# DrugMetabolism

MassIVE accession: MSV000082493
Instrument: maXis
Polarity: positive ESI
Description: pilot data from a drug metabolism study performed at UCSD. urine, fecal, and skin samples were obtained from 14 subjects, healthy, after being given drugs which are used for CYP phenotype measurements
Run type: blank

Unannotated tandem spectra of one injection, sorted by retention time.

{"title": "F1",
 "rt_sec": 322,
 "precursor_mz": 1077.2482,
 "mz": [1075.3146,1074.3618,1073.2955,1062.2677,1050.7507,521.1180,446.1248,445.1461,445.1084,443.1306,429.0945,373.0779,372.1065,371.0989,359.0286,357.0674,356.0660,355.0659,300.0657,297.0918,223.0623,167.0556],
 "relInt": [44,30,55,33,30,29,52,36,34,27,50,28,54,65,56,100,88,100,43,35,38,46]}

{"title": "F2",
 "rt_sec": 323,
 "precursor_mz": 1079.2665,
 "mz": [1079.2627,1077.3978,1077.2637,1076.3134,884.0248,817.0432,793.6407,597.1534,587.1682,449.1158,447.1589,447.1201,431.0902,418.0392,373.1068,371.0990,361.0276,360.0282,356.0726,355.0723,301.0605,171.0243],
 "relInt": [100,5,83,4,6,5,4,4,4,4,4,6,6,5,13,8,5,7,5,9,5,4]}

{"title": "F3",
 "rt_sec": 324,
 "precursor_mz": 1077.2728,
 "mz": [1077.2605,1075.3033,1074.3108,1073.3010,1039.2466,504.0950,446.1204,445.1223,431.0969,429.0988,373.0826,372.1046,371.1028,360.0320,359.0338,357.0683,356.0694,355.0695,346.6631,297.0735,285.0101,239.0927],
 "relInt": [100,16,11,4,4,4,11,6,4,4,4,20,31,10,5,6,13,23,4,8,4,5]}

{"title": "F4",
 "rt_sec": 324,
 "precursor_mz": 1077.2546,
 "mz": [1077.2616,1075.3020,1074.3062,1073.3214,1041.2538,1039.2705,505.0927,504.1140,449.1173,447.1239,446.1239,445.1240,430.0926,429.0787,373.0996,372.1002,371.1041,357.0717,355.0763,299.0503,239.0948,223.0672],
 "relInt": [100,8,10,5,4,9,3,4,4,6,7,7,5,8,16,6,19,5,4,5,3,5]}

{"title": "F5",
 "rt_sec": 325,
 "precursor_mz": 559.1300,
 "mz": [559.1304,557.3982,522.1454,502.9665,476.9811,444.7245,432.0838,424.7299,403.1010,375.0585,374.0863,372.0972,357.0550,356.0728,287.0056,273.9236,225.0429,224.9958,224.0654,223.0597,154.0926,109.0629],
 "relInt": [100,2,2,1,2,3,2,2,2,2,3,4,4,2,2,2,3,2,3,4,2,2]}

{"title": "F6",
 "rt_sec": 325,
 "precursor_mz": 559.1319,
 "mz": [559.1311,374.1013,373.0950,372.0981,371.0977,358.0670,357.0668,356.0726,355.0668,313.1752,305.0234,302.2014,301.0744,300.7854,299.0771,297.0822,283.0456,267.7195,227.0640,225.0657,224.0348,223.0616],
 "relInt": [100,6,9,3,2,2,4,5,3,1,1,1,1,1,4,3,2,1,1,2,1,4]}

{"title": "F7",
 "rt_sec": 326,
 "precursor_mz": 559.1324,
 "mz": [559.1300,557.2808,523.0447,505.8462,494.7718,479.1413,433.0923,375.1083,374.0914,373.1064,372.1157,371.0963,358.0710,357.0645,314.1950,311.2119,300.0561,244.0634,226.0376,225.0646,224.0589,223.0653],
 "relInt": [100,2,1,1,1,1,1,2,2,7,3,1,1,4,1,1,1,1,2,2,2,1]}

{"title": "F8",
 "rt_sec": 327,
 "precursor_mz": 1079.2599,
 "mz": [1079.2606,1077.2612,1077.0953,1076.8599,1075.3076,1070.5916,505.1109,447.1127,431.0930,415.0217,372.1093,371.1012,360.0787,359.0318,358.0680,357.0580,356.0669,355.0934,355.0613,299.0656,285.0112,257.8874],
 "relInt": [100,86,4,4,4,3,3,7,4,3,6,7,3,3,4,3,4,3,3,4,3,3]}

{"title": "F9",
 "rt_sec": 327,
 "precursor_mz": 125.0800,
 "mz": [125.0809,115.9603],
 "relInt": [100,20]}

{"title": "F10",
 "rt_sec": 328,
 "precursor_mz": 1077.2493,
 "mz": [1077.2621,1075.3047,1074.2961,1073.3141,1038.2837,505.0997,504.1146,448.1169,446.1179,445.1224,431.0857,430.0881,429.0913,373.1001,372.1038,371.0987,357.0725,356.0704,355.0732,299.0662,285.0053,223.0644],
 "relInt": [100,9,11,5,4,5,7,4,9,10,5,4,7,13,18,8,9,6,15,8,8,6]}

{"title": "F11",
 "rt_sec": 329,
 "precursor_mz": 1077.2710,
 "mz": [1077.2614,1074.2872,1073.2939,1039.2590,522.1162,521.1436,446.1310,445.1217,431.0784,430.0987,429.0813,374.1034,373.0994,372.1020,371.1025,359.0257,357.0753,356.0817,355.0718,300.0742,299.0643,285.0108],
 "relInt": [100,7,7,5,4,5,4,13,5,4,5,5,10,8,16,5,5,7,10,4,8,8]}

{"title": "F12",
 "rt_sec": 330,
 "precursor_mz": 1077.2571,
 "mz": [1077.2598,1074.3025,503.1071,451.1319,448.1173,447.1223,446.1119,445.1154,431.0828,430.0898,429.0849,376.1019,374.0957,373.0982,372.1077,371.0981,359.0363,357.0659,356.0720,355.0685,300.0610,299.0594],
 "relInt": [100,8,7,5,6,8,10,6,7,8,13,6,8,10,7,17,8,9,20,16,6,15]}

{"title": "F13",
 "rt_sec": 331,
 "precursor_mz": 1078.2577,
 "mz": [1078.2614,1076.2841,1075.3606,1075.3092,1074.2971,447.1149,446.1165,445.1234,431.0895,430.0890,429.0912,374.0772,373.1021,372.1109,371.1062,360.0238,359.0642,359.0239,357.0675,356.0687,355.0661,303.0198],
 "relInt": [100,4,4,6,6,6,4,9,5,4,3,4,8,11,10,5,3,6,6,7,7,4]}

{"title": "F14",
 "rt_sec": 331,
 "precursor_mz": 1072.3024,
 "mz": [1072.3021,1037.2611,520.1426,504.1112,503.1073,447.1237,446.1231,445.1232,431.0827,430.0878,429.0901,373.0988,372.1002,371.0999,359.0319,357.0688,356.0678,355.0700,300.0643,299.0643,297.0847,239.0954],
 "relInt": [22,14,11,13,18,24,17,38,19,12,28,32,16,100,24,12,14,57,13,39,19,25]}

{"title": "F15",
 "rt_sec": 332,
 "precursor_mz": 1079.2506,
 "mz": [1079.2576,1077.2645,1076.3077,1075.2959,794.0988,658.5703,505.1061,503.1023,445.1247,431.0825,430.1205,375.0865,374.1068,373.0877,372.1057,371.0984,360.0553,357.0716,356.0637,355.0705,341.0181,299.0713],
 "relInt": [100,96,4,3,3,3,4,5,3,4,3,3,4,6,7,7,4,8,6,12,3,4]}

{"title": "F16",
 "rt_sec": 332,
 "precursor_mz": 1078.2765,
 "mz": [1078.2644,1076.3055,1074.3075,1041.2472,505.1112,447.1285,446.1249,445.1196,431.0819,430.0899,429.0955,373.0981,372.1015,371.1024,361.0230,359.0307,357.0691,356.0710,355.0710,301.0519,299.0688,223.0660],
 "relInt": [100,4,4,4,4,6,5,10,7,6,3,12,12,18,3,6,10,4,14,3,4,4]}

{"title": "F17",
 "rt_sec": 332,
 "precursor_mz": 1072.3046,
 "mz": [1072.3159,504.1201,447.1166,446.1193,445.1266,431.0819,430.0894,429.0881,373.1055,372.1031,371.1016,360.0273,359.0346,356.0730,355.0706,299.0625,297.0798,285.0081,225.0401,224.0646,223.0667,167.0551],
 "relInt": [13,9,21,21,39,11,12,38,22,32,100,11,22,30,58,37,16,10,10,13,10,14]}

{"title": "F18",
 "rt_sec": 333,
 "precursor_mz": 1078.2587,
 "mz": [1078.2638,1075.2983,1074.3169,1041.2820,505.0987,448.1189,447.1149,446.1192,445.1138,431.0827,430.0869,374.1038,373.0989,372.1009,371.1031,361.0286,359.0296,357.0636,356.0688,355.0688,299.0659,223.0633],
 "relInt": [100,12,8,5,6,6,11,6,7,7,5,7,10,13,21,6,6,5,10,11,8,5]}

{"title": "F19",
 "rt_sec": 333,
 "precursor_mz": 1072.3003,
 "mz": [1072.2891,504.1205,447.1203,446.1267,445.1156,430.0893,429.0873,373.0941,372.1068,371.1025,359.0321,356.0704,355.0698,300.0661,299.0625,298.0912,297.0799,285.0069,239.0933,225.0421,223.0617,167.0505],
 "relInt": [12,12,21,15,42,17,32,18,30,100,19,21,89,20,27,10,15,16,15,13,24,9]}

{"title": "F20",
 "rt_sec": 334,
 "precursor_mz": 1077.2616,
 "mz": [1077.2614,1075.2986,1074.3092,1073.3048,448.1148,447.1149,446.1208,445.1162,431.0872,430.0940,429.0829,374.1046,373.0982,372.1031,371.1005,359.0294,357.0663,356.0710,355.0712,300.0654,299.0604,225.0515],
 "relInt": [100,8,11,11,7,9,15,20,6,6,13,6,18,12,27,14,9,16,23,6,7,4]}

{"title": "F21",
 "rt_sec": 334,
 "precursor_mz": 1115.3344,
 "mz": [1100.3243,505.1061,503.1048,446.1249,445.1205,431.0933,430.0926,429.0901,415.0412,373.1016,372.1031,371.1010,369.1238,359.0301,357.0754,355.0700,301.0598,300.0621,299.0624,285.0049,240.0945,239.0965],
 "relInt": [18,18,32,30,58,22,16,62,22,32,52,100,16,41,22,66,18,23,73,19,16,21]}

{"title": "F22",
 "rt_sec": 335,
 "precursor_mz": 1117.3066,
 "mz": [1037.2650,577.1305,519.1422,504.1173,503.1070,446.1154,445.1218,431.0918,430.0875,429.0936,415.0351,373.0985,372.1016,371.0973,360.0323,359.0297,357.0708,355.0705,299.0625,241.0934,239.0942,167.0509],
 "relInt": [18,16,17,18,31,22,84,27,20,58,22,31,31,88,22,24,30,100,66,18,35,18]}

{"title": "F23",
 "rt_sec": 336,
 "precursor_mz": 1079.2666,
 "mz": [1079.2620,1077.2655,1076.3038,1075.2987,504.1022,448.1216,447.1230,445.1249,374.0953,373.0970,372.1038,371.1003,360.0271,359.0217,357.0736,356.0689,355.0710,301.0676,299.0658,298.0784],
 "relInt": [97,100,10,4,2,3,7,3,3,6,7,6,2,3,9,6,4,3,5,2]}

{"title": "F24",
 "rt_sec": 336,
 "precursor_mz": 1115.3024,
 "mz": [1039.2556,1037.2756,504.1119,503.1090,448.1145,447.1054,446.1144,445.1197,430.0888,429.0903,372.1074,371.1003,359.0284,357.0737,356.0713,355.0679,300.0625,299.0617,295.1017,285.0080,239.0921,149.0418],
 "relInt": [13,16,26,14,14,12,36,58,25,90,17,97,37,17,22,100,13,26,14,19,42,13]}

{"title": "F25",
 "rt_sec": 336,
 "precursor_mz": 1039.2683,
 "mz": [577.1378,505.1037,504.1464,503.1107,431.0846,430.0954,429.0879,417.0403,416.0386,373.0864,369.1172,359.0271,357.0648,356.0759,355.0679,301.0590,300.0623,299.0606,295.1042,240.0917,239.0944,225.0421],
 "relInt": [16,12,10,21,14,28,55,11,13,15,11,10,38,33,100,15,22,70,14,18,42,21]}

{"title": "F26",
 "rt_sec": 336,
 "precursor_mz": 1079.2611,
 "mz": [1079.2627,1077.2589,1077.1448,1076.3082,1075.2957,448.1181,447.1141,446.1155,431.0883,430.0879,374.1066,373.0978,372.1033,371.1004,361.0275,357.0665,356.0724,355.0677,299.0644,299.0212,297.0906,223.0609],
 "relInt": [100,85,3,6,8,5,5,7,4,3,2,10,7,7,3,6,5,8,2,2,3,5]}

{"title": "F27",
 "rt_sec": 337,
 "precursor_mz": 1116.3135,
 "mz": [1039.2538,1037.2650,520.1441,505.1076,504.1062,503.1122,447.1141,446.1252,445.1225,429.0892,373.0891,372.1014,371.1049,360.0260,359.0269,357.0655,356.0709,355.0714,300.0621,299.0617,297.0806,239.0958],
 "relInt": [10,11,11,9,11,16,13,15,30,41,19,32,60,12,30,21,32,100,10,29,11,15]}

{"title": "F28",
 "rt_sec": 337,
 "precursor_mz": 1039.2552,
 "mz": [577.1206,505.1082,504.1089,503.1093,431.0884,430.0906,429.0903,415.0446,370.1205,359.0303,356.0706,355.0690,301.0640,300.0606,299.0631,295.1041,241.0955,240.0954,239.0946,226.0438,225.0388,167.0512],
 "relInt": [14,11,25,32,12,11,26,11,10,31,56,100,9,28,72,18,21,9,64,9,9,15]}

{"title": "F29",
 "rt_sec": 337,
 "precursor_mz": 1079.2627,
 "mz": [1079.2614,1077.2626,1077.1655,1076.2933,1075.2888,448.1107,447.1232,446.1336,445.1231,430.0911,373.1010,372.1063,371.1017,363.0171,357.0692,356.0640,355.0684,302.0618,301.0567,299.0569,285.0126,239.0946],
 "relInt": [87,100,3,6,3,3,4,3,5,3,9,4,7,2,2,3,6,3,3,9,2,5]}

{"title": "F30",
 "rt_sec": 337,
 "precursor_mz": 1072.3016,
 "mz": [1072.3032,448.1250,447.1127,446.1183,445.1229,431.0844,430.0889,429.0909,373.1006,372.1003,371.1018,362.0300,360.0321,359.0285,358.0688,356.0712,355.0704,300.0613,299.0632,297.0806,239.0963,225.0405],
 "relInt": [15,13,13,22,57,18,16,35,23,33,100,13,12,40,11,35,94,17,51,20,14,12]}

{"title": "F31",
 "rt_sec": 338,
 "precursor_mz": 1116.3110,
 "mz": [503.1046,447.1182,446.1226,445.1163,431.0882,430.0912,429.0854,374.0899,373.1006,372.1002,371.0987,360.0277,359.0269,357.0695,356.0710,355.0695,300.0708,299.0622,286.0090,285.0099,239.0950,225.0396],
 "relInt": [31,21,31,46,22,21,67,15,35,26,88,15,58,34,43,100,17,48,15,19,37,14]}

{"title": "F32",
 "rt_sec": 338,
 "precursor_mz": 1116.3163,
 "mz": [1039.2626,1038.2745,1037.2727,519.1359,503.1033,447.1169,446.1232,445.1212,431.0883,430.0901,429.0895,373.0950,372.0986,371.1023,359.0294,357.0670,356.0692,355.0697,300.0610,299.0637,239.0927,223.0609],
 "relInt": [22,17,21,19,22,21,24,56,12,17,40,27,36,100,20,16,23,66,13,22,24,12]}

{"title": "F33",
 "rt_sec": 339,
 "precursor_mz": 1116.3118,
 "mz": [1039.2700,1038.2506,1037.2806,504.1128,503.1058,447.1147,446.1215,445.1219,431.0804,430.0924,429.0857,415.0395,373.0938,372.1044,371.1012,359.0293,357.0692,356.0697,355.0674,299.0588,285.0071,239.0922],
 "relInt": [19,14,15,19,21,19,26,72,23,29,60,15,19,41,99,25,16,38,100,39,17,26]}

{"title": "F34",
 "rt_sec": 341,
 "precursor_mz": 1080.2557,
 "mz": [1080.2595,1078.2638,1077.2600,1042.2625,449.1155,447.1194,431.0861,374.0877,373.0973,372.1058,371.1073,361.0224,357.0624,356.0708,355.0711,301.0635,299.0604,225.0415],
 "relInt": [68,100,100,2,3,4,4,3,8,7,3,3,4,4,7,3,4,3]}

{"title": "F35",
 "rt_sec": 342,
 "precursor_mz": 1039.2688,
 "mz": [579.1300,577.1244,505.1067,504.1046,503.1109,430.0890,429.0890,374.0798,373.0826,359.0270,358.0725,357.0676,356.0700,355.0705,301.0671,300.0639,299.0620,295.1021,241.0909,239.0955,225.0400,167.0509],
 "relInt": [16,12,18,25,46,21,48,10,15,29,10,24,36,100,10,10,70,16,11,49,17,14]}

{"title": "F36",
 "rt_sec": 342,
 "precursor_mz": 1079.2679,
 "mz": [1079.2637,1077.2631,1076.3256,1075.2928,1040.2639,447.1196,446.1183,432.0938,431.0850,374.1056,373.1010,372.1014,371.1020,361.0211,360.0313,359.0315,357.0662,356.1216,356.0714,355.0712,299.0540,287.0013],
 "relInt": [100,100,7,3,4,3,5,5,6,9,7,5,12,3,4,3,4,3,5,10,4,3]}

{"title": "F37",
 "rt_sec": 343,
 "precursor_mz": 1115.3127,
 "mz": [1098.3031,1039.2520,1038.2664,1037.2700,577.1311,519.1373,504.1118,503.1082,446.1179,445.1198,430.0915,429.0906,373.0949,372.1025,371.1016,359.0271,357.0677,356.0732,355.0694,299.0609,239.0945,223.0625],
 "relInt": [13,14,16,14,13,14,17,27,23,74,17,55,22,29,100,14,19,32,75,36,15,13]}

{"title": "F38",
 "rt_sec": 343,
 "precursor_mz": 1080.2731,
 "mz": [1080.2629,1078.2615,1077.7751,1077.2622,1076.2954,505.1140,447.1289,431.0843,374.1023,373.0969,372.1000,371.1046,359.0187,357.0660,355.0632],
 "relInt": [46,100,2,73,2,2,3,2,3,7,3,5,3,6,4]}

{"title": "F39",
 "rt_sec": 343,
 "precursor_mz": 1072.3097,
 "mz": [1072.3037,519.1304,503.1085,447.1178,446.1217,445.1189,431.0866,430.0948,429.0900,373.0937,372.1001,371.1014,360.0280,359.0299,357.0674,356.0709,355.0708,301.0619,299.0615,298.0803,297.0834,285.0091],
 "relInt": [28,9,13,25,27,54,9,12,47,19,55,100,9,26,20,36,92,12,54,9,19,23]}

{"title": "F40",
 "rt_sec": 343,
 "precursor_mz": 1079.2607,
 "mz": [1079.2598,1077.2605,1076.3116,1075.3004,449.1065,448.1194,446.1230,433.0915,431.0918,430.0915,374.1077,373.0945,372.1028,371.1027,361.0256,357.0714,356.0736,355.0653,299.0588,287.0089,223.0627,168.0489],
 "relInt": [93,100,5,6,3,3,4,3,6,5,5,10,11,10,3,8,9,5,5,3,4,3]}

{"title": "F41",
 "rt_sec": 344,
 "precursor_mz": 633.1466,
 "mz": [633.1493,570.2370,505.1193,446.1155,373.1026,372.1204,371.1038,361.0325,360.0187,359.0605,358.0656,357.0669,356.0768,355.0666,300.0594,299.0636,298.0757,297.0872,225.0595,224.0619,223.0633,167.0549],
 "relInt": [100,2,2,2,10,3,4,2,2,2,3,9,4,6,3,2,2,4,3,2,5,2]}

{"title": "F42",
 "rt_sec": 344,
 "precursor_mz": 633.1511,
 "mz": [633.1498,447.1063,446.1235,431.0987,375.1038,374.0935,373.0996,372.0964,371.1042,362.0235,361.0165,358.0648,357.0663,356.0657,355.0682,301.0676,300.0568,299.0734,288.0085,225.0627,224.0651,223.0614],
 "relInt": [100,1,1,1,2,3,7,5,5,2,1,2,6,1,4,2,2,3,2,5,4,2]}

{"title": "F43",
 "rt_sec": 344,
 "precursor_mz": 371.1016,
 "mz": [371.0970,369.2823,358.0762,357.0697,356.0721,355.0672,332.3059,331.2969,303.0160,300.0629,299.0555,287.0097,286.0059,285.0089,281.0373,268.9772,235.2193,235.1739,186.0602,182.1844,91.0541,76.9980],
 "relInt": [8,4,9,10,17,100,6,7,25,6,6,5,7,34,5,18,6,5,4,4,9,7]}

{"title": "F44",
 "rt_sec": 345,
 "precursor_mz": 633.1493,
 "mz": [633.1492,456.3908,448.1207,447.1211,446.1198,376.0754,375.0783,374.1104,373.0965,372.0974,371.0961,359.0627,358.0685,357.0726,356.0742,299.1412,299.0620,297.1095,285.0072,225.0613,223.0558,115.9605],
 "relInt": [100,2,4,6,2,2,2,6,14,5,5,2,3,3,5,2,3,2,2,5,6,2]}

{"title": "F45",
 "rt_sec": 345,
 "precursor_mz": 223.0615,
 "mz": [223.0636,209.0148,205.1037,201.9765,196.9682,194.0717,192.0058,177.0502,172.9727,161.9634,156.9827,155.9692,153.9531,141.9325,137.9635],
 "relInt": [100,13,13,11,12,23,10,14,17,26,51,17,10,17,17]}

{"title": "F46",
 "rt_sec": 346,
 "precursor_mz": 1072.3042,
 "mz": [1072.3036,503.1061,447.1155,446.1183,445.1182,431.0825,430.0879,429.0905,373.0974,372.1016,371.1013,361.0279,360.0284,359.0269,357.0671,356.0703,355.0683,300.0656,299.0626,297.0800,285.0099,223.0600],
 "relInt": [38,14,16,26,58,12,16,38,34,46,100,11,13,18,27,26,76,13,40,10,13,13]}

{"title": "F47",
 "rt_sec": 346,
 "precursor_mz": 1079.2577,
 "mz": [1079.2610,1077.2629,1076.3104,448.1231,446.1016,445.1179,431.0884,430.0910,429.0885,375.1021,374.0983,373.1010,372.1065,371.1041,360.0307,359.0276,358.0709,357.0675,356.0703,355.0707,300.0537,299.0588],
 "relInt": [95,100,5,5,5,5,5,5,3,3,6,12,6,15,3,5,7,8,9,9,3,7]}

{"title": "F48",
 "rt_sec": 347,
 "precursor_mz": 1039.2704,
 "mz": [579.1268,577.1198,505.1088,504.1078,503.1066,431.0918,430.0926,429.0892,415.0393,369.1225,359.0282,357.0692,356.0712,355.0693,313.1135,301.0599,300.0609,299.0616,295.1044,239.0931,225.0410,167.0529],
 "relInt": [8,14,13,18,32,13,27,52,19,11,23,31,42,100,9,16,15,73,15,63,20,9]}

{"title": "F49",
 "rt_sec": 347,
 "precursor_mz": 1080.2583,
 "mz": [1080.2622,1078.2609,1077.2626,1076.3083,522.1454,447.1177,433.0913,431.0849,375.1053,374.1030,373.1010,372.1051,371.1019,361.0349,357.0739,356.0714,355.0698,299.0619],
 "relInt": [64,94,100,2,2,4,2,5,2,3,5,4,4,4,3,2,6,3]}

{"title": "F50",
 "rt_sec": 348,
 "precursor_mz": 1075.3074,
 "mz": [1075.3081,1073.3063,1072.2974,519.1520,503.1058,447.1193,446.1216,445.1174,431.0882,430.0934,429.0872,373.0986,372.1011,371.1016,359.0291,357.0665,356.0697,355.0701,300.0659,299.0628,285.0086,239.0941],
 "relInt": [17,26,28,11,11,20,27,70,13,23,44,31,39,100,25,18,28,82,10,33,19,14]}

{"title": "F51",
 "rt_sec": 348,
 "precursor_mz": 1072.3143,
 "mz": [1072.3101,505.0958,503.1055,447.1133,446.1228,445.1191,431.0799,430.0868,429.0897,373.0983,372.1043,371.1010,359.0290,357.0695,356.0703,355.0713,301.0616,299.0624,297.0789,285.0085,266.9969,239.0945],
 "relInt": [19,7,10,11,25,45,8,20,35,28,37,100,25,22,24,88,9,36,9,15,6,7]}

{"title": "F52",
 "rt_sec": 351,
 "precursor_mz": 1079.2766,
 "mz": [1079.2623,1077.2648,1076.3009,1075.3065,449.1129,448.1151,447.1172,446.1190,432.0900,431.0832,429.0878,374.1015,373.0968,372.1053,371.1024,359.0345,358.0657,357.0727,356.0692,355.0695,299.0600,297.0910],
 "relInt": [94,100,9,5,3,5,6,6,4,5,6,7,9,9,14,4,3,6,6,9,4,4]}

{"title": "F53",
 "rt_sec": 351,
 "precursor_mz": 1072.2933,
 "mz": [503.1075,447.1253,446.1230,445.1205,431.0823,430.0899,429.0868,373.0972,372.1008,371.1009,360.0247,359.0276,358.0695,357.0677,356.0686,355.0700,300.0611,299.0610,297.0838,285.0081,239.0973,223.0632],
 "relInt": [13,12,22,46,15,11,41,18,32,100,12,23,8,11,26,88,11,31,13,20,12,14]}

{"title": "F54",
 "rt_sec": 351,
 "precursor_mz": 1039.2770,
 "mz": [578.1251,577.1251,505.1090,504.1107,503.1075,431.0887,430.0938,429.0892,415.0356,373.0806,369.1224,359.0301,357.0649,356.0708,355.0697,301.0613,300.0611,299.0618,295.1064,240.0926,239.0950,225.0432],
 "relInt": [11,17,18,23,45,18,20,53,12,14,10,22,25,31,100,12,17,66,11,13,51,14]}

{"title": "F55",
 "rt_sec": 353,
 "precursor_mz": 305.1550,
 "mz": [305.1555,303.1523,298.9137,282.9357,282.8911,280.9044,251.8584,240.8879,230.8889,206.1146,190.0954,177.0030,173.0850,167.9784,163.0821,155.0143,153.9265,133.9714,83.0905],
 "relInt": [100,7,4,4,9,11,3,3,6,5,5,3,6,4,3,8,4,4,5]}

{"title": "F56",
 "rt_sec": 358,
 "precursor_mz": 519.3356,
 "mz": [517.5312,517.4532,499.2814,482.3369,481.2925,461.3119,460.3154,459.3029,459.2474,404.2379,403.2427,384.8285,349.1863,348.1816,347.1784,299.0625,292.1164,291.1084,235.0492,220.1018,190.8984,162.9042],
 "relInt": [8,8,5,7,18,16,31,93,6,24,95,7,10,13,100,18,14,23,36,6,5,5]}

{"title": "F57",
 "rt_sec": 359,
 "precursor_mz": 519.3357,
 "mz": [497.5398,481.2829,461.3050,460.3103,459.2991,459.2583,404.2416,403.2375,389.9749,361.1743,348.2131,348.1807,347.1780,344.9856,310.6641,299.0960,299.0609,291.1150,239.0930,235.0498,226.0498,190.8964],
 "relInt": [6,11,18,29,100,14,18,85,7,8,6,17,51,8,7,6,9,32,7,24,6,6]}

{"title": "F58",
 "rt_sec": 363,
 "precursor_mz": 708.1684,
 "mz": [708.1700,705.4827,467.1174,449.1269,448.1349,447.1189,445.1149,431.0844,429.1006,374.1030,373.0829,372.1008,371.1062,359.0273,357.0725,355.0731,301.0554,297.0842,227.0445,226.0590,225.0424,168.0492],
 "relInt": [100,3,3,3,3,5,5,3,3,9,3,6,4,3,7,4,3,3,3,3,3,3]}

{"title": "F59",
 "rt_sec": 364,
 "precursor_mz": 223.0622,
 "mz": [223.0614,200.9681,198.9850,195.0034,187.9586,177.9545,157.9807,156.9752,155.9727,153.9567,152.9667,143.9743,141.9300,120.0768,118.9586,118.9377],
 "relInt": [100,53,31,21,14,42,19,30,17,28,15,23,25,21,27,15]}

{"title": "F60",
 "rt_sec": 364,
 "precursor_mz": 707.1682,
 "mz": [707.1682,449.1183,447.1208,446.1276,445.1263,431.0894,374.0981,373.1022,372.1007,371.1014,361.0290,357.0667,356.0688,355.0672,300.0655,299.0494,298.0842,297.0786,286.0109,225.0418,224.0609,223.0606],
 "relInt": [100,5,10,6,4,3,5,13,7,6,5,9,9,7,4,3,4,3,5,4,4,5]}

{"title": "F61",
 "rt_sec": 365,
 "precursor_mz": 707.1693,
 "mz": [707.1708,688.7047,545.1132,518.0210,448.1293,447.1248,432.0765,431.0851,374.1021,373.1065,372.1024,371.1021,360.0367,357.0759,355.0709,301.0670,299.0569,297.0502,225.0335,223.0666,197.0500,173.0682],
 "relInt": [100,7,4,5,5,9,3,9,4,18,6,12,4,10,9,4,4,3,4,9,3,4]}

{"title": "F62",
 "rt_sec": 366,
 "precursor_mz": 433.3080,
 "mz": [431.2399,423.2253,404.8615,391.2783,380.7708,375.0226,367.7469,301.0906,283.0864,281.1014,273.8348,267.0957,249.0131,248.0108,247.0131,232.9988,230.9866,228.9993,213.0026,197.9542,197.0111,174.9888],
 "relInt": [78,29,41,46,32,34,29,39,87,58,33,55,43,63,59,64,32,100,80,30,47,34]}

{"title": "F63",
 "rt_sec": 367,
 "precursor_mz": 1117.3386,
 "mz": [1038.2697,1037.2673,504.1082,503.1080,447.1213,446.1202,445.1213,431.0857,430.0895,429.0890,415.0378,373.0970,372.1023,371.1011,359.0306,357.0671,356.0713,355.0706,299.0606,285.0114,239.0941,223.0618],
 "relInt": [20,18,14,32,16,30,63,13,19,54,13,16,37,100,21,17,29,83,42,15,27,14]}
